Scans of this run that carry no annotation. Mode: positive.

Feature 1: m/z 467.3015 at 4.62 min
MEDIUM (5–25 %): 199.123 243.150 459.790 | STRONG (25–60 %): 133.085 177.111 221.137 450.774 459.288 | VERY STRONG (> 60 %): 450.273 458.787

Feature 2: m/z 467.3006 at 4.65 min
MEDIUM (5–25 %): 265.164 467.300 | STRONG (25–60 %): 133.084 177.110 221.137 243.152 450.772 459.286 | VERY STRONG (> 60 %): 450.273 458.787

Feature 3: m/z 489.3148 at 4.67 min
MEDIUM (5–25 %): 221.137 243.149 472.786 481.803 489.313 | STRONG (25–60 %): 133.085 177.111 472.288 481.302 | VERY STRONG (> 60 %): 480.801

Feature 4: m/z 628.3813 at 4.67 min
MEDIUM (5–25 %): 177.111 327.207 611.858 612.346 620.872 | STRONG (25–60 %): 133.085 611.356 628.387 | VERY STRONG (> 60 %): 619.869 620.369

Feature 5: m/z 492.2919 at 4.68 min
STRONG (25–60 %): 133.085 177.110 221.136 472.286 472.788 481.801 483.277 489.817 | VERY STRONG (> 60 %): 480.800 481.302

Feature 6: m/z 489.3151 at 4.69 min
MEDIUM (5–25 %): 102.066 243.148 | STRONG (25–60 %): 133.085 177.111 221.137 472.285 472.790 489.313 | VERY STRONG (> 60 %): 480.800 481.302

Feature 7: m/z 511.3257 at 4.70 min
MEDIUM (5–25 %): 177.111 221.137 265.164 494.801 503.815 | STRONG (25–60 %): 133.084 494.298 503.315 511.327 | VERY STRONG (> 60 %): 502.814

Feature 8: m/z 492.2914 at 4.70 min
STRONG (25–60 %): 221.137 243.152 472.286 472.790 481.799 489.815 | VERY STRONG (> 60 %): 133.086 177.111 480.799 481.304

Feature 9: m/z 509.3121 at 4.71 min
MEDIUM (5–25 %): 124.078 133.085 177.111 221.136 243.149 494.801 503.815 | STRONG (25–60 %): 494.300 503.316 | VERY STRONG (> 60 %): 502.815

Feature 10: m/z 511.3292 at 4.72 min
MEDIUM (5–25 %): 124.079 221.136 494.803 503.816 | STRONG (25–60 %): 133.085 177.111 494.300 503.316 511.328 | VERY STRONG (> 60 %): 502.814

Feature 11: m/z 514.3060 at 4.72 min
MEDIUM (5–25 %): 511.326 512.326 | STRONG (25–60 %): 133.085 177.110 494.299 494.799 503.814 511.829 | VERY STRONG (> 60 %): 502.813 503.315

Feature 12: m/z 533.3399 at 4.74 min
MEDIUM (5–25 %): 102.066 177.113 221.137 265.163 525.828 | STRONG (25–60 %): 133.085 516.314 | VERY STRONG (> 60 %): 524.828 525.326 533.339

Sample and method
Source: Homo sapiens
Mass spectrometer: maXis
Study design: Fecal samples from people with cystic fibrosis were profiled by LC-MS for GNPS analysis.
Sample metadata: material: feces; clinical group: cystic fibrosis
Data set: CF Fecal study
